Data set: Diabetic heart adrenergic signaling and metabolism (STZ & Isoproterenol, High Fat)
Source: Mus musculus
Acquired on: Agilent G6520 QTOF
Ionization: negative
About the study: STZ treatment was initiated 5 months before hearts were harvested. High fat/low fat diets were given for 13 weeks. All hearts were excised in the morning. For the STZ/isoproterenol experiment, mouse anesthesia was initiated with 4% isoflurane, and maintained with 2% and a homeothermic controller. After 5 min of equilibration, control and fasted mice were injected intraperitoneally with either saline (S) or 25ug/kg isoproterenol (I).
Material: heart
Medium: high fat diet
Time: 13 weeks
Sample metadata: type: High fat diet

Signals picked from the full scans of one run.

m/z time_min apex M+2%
180.063 7.26 3.1e4 -
794.519 7.26 7.3e3 -
793.524 7.27 8.3e3 -
210.004 7.29 4.9e3 -
818.537 7.31 2.3e4 -
844.550 7.42 8.6e3 -
859.518 7.49 6.8e3 -
619.278 7.51 1.1e5 14
159.099 7.51 5.5e3 -
677.236 7.51 4.8e3 -
599.309 7.54 4.2e4 8
182.009 7.61 2.5e4 5
207.065 7.64 5.5e3 -
980.000 7.66 1.5e5 -
597.293 7.71 6.8e3 -
595.278 7.74 1.6e4 -
981.002 7.76 3.4e4 -
596.515 7.82 5.2e3 -
175.040 7.87 9.8e3 -
165.052 7.87 7.0e3 -
536.495 7.92 1.1e4 -
572.471 7.99 2.1e4 40
131.069 8.14 1.5e4 -
181.962 8.20 7.9e3 45
514.275 8.24 5.6e3 12
286.971 8.32 5.2e3 -
242.171 8.34 1.9e4 3
417.993 8.34 8.9e3 20
598.487 8.34 7.9e3 -
286.973 8.34 4.9e3 -
543.005 8.35 9.4e3 -
628.164 8.37 9.8e3 -
909.535 8.39 1.1e4 -
423.088 8.52 7.0e3 -
1062.598 8.73 6.3e3 -
875.081 8.75 2.6e4 -
752.066 8.75 6.8e3 -
251.014 8.77 1.8e4 4
1124.105 8.77 1.8e4 -
624.055 8.78 5.0e4 26
876.077 8.78 3.9e4 18
1186.612 8.78 8.1e3 -
1001.089 8.78 7.7e3 -
249.017 8.80 1.7e5 -
125.007 8.80 1.2e5 -
874.080 8.80 1.0e5 -
117.054 8.80 1.6e4 -
1061.599 8.80 5.9e3 -
1124.606 8.80 5.1e3 -
126.002 8.82 1.7e5 -
499.043 8.82 1.5e5 20
374.030 8.82 2.0e4 -
749.067 8.83 1.1e5 32
1125.105 8.83 1.2e4 29
1187.113 8.83 5.7e3 -
124.005 8.85 3.4e6 -
999.092 8.85 1.8e4 -
1044.996 8.85 1.5e4 -
250.019 8.85 1.2e4 -
106.979 8.85 6.2e3 -
79.956 8.87 7.5e3 -
127.005 8.88 6.1e3 -
1146.086 8.97 7.0e3 52
1021.073 9.00 1.2e4 42
896.061 9.02 2.5e4 38
118.049 9.02 8.3e3 -
771.049 9.03 4.0e4 32
521.024 9.05 5.6e4 21
646.036 9.05 1.3e4 27
396.011 9.07 9.4e3 17
957.582 9.08 6.1e3 -
1043.055 9.08 6.0e3 -
918.042 9.10 1.0e4 37
190.051 9.10 8.5e3 -
793.030 9.11 2.0e4 33
668.018 9.11 5.5e3 35
270.999 9.13 1.7e5 10
1065.036 9.13 4.8e3 53
543.005 9.15 3.3e4 21
815.011 9.15 1.1e4 32
940.022 9.15 5.4e3 39
166.014 9.16 1.6e4 -
417.993 9.18 3.6e4 15
564.987 9.20 2.5e4 22
836.992 9.20 6.5e3 32
1032.527 9.20 5.7e3 27
711.980 9.21 1.0e4 26
176.036 9.21 5.1e3 -
858.974 9.21 5.1e3 34
586.041 9.23 6.4e3 15
439.047 9.25 1.7e4 13
314.035 9.25 6.9e3 -
475.951 9.25 5.7e3 47
292.053 9.26 6.5e4 7
181.962 9.26 1.3e4 -
497.005 9.28 6.0e3 -
350.011 9.31 9.9e3 -
109.039 9.31 8.1e3 -
196.025 9.33 1.6e4 6
460.101 9.33 1.4e4 -
151.999 9.33 6.5e3 -
183.960 9.33 5.6e3 -
131.080 9.35 2.4e4 -
174.085 9.35 1.6e4 -
145.059 9.36 5.3e5 1
127.049 9.36 6.3e4 -
178.014 9.36 1.4e4 -
481.155 9.36 1.1e4 -
128.035 9.38 2.4e4 -
518.059 9.38 6.6e3 -
313.107 9.40 7.7e4 3
342.133 9.40 5.4e3 -
203.016 9.41 3.6e4 -
371.065 9.41 1.3e4 38
227.060 9.41 1.2e4 -
481.156 9.41 1.0e4 -
335.089 9.45 1.5e4 -
205.014 9.46 1.4e4 -
539.123 9.46 8.1e3 -
357.070 9.48 7.3e3 -
167.040 9.50 6.7e4 -
224.998 9.51 8.5e3 36
207.038 9.53 8.8e3 -
124.997 9.56 7.7e3 -
568.259 9.71 1.5e4 -
188.936 9.84 9.4e3 -
524.290 9.84 4.8e3 -
141.014 9.91 1.5e4 -
122.965 9.93 8.1e3 -
104.034 9.94 1.0e4 -
246.894 9.96 5.0e3 -
176.041 10.01 8.3e3 -
153.025 10.01 6.0e3 -
59.014 10.03 5.9e3 -
131.044 10.06 1.5e4 -
325.102 10.13 9.8e3 -
212.017 10.16 7.5e3 -
154.059 10.19 5.3e4 -
155.062 10.26 4.8e3 -
885.536 10.33 1.2e5 16
441.126 10.36 5.0e3 -
92.927 10.39 6.6e3 -
943.494 10.39 6.0e3 -
861.536 10.46 6.3e3 20
270.793 10.46 5.0e3 -
868.550 10.47 1.2e4 51
268.797 10.47 7.5e3 -
283.075 10.47 6.5e3 -
300.035 10.49 9.5e3 7
145.050 10.51 3.5e4 1
395.094 10.51 4.9e3 -
983.552 10.54 1.2e4 20
270.971 10.54 5.8e3 -
122.965 10.62 5.1e3 -
188.936 10.64 7.0e3 -
193.004 10.66 4.9e3 -
171.024 10.69 7.3e3 -
108.989 10.72 7.6e3 -
148.982 10.77 5.7e3 -
187.039 10.79 1.3e6 -
114.022 10.79 2.4e4 -
223.015 10.79 7.3e3 -
89.023 10.79 6.6e3 -
186.042 10.81 3.0e5 -
115.019 10.81 9.4e4 -
201.034 10.81 5.8e4 -
293.028 10.81 1.0e4 -
111.004 10.81 8.7e3 -
1010.010 10.82 5.6e4 5
221.007 10.82 1.6e4 -
922.601 10.82 7.5e3 -
146.980 10.84 8.0e3 -
181.047 10.89 5.2e3 -
217.048 10.92 6.1e3 -
189.041 10.94 2.2e4 -
287.053 10.94 9.2e3 -
965.983 10.97 6.6e3 -
141.014 11.01 8.0e3 -
316.115 11.02 1.0e4 -
254.075 11.04 6.7e3 -
218.099 11.05 3.5e5 2
322.072 11.05 2.4e4 8
146.079 11.05 2.1e4 -
445.192 11.05 1.6e4 6
438.163 11.05 7.9e3 -
276.057 11.05 7.7e3 36
226.085 11.05 7.6e3 -
452.169 11.05 6.6e3 10
549.165 11.05 6.6e3 14
88.039 11.07 6.3e3 -
240.082 11.07 5.9e3 -
321.075 11.07 5.7e3 -
244.096 11.07 4.8e3 -
309.107 11.15 2.4e4 7
150.014 11.22 5.6e3 -
128.033 11.24 7.0e4 1
893.593 11.32 5.8e3 -
451.082 11.34 6.1e3 -
469.093 11.37 1.1e4 -
894.579 11.40 5.2e3 -
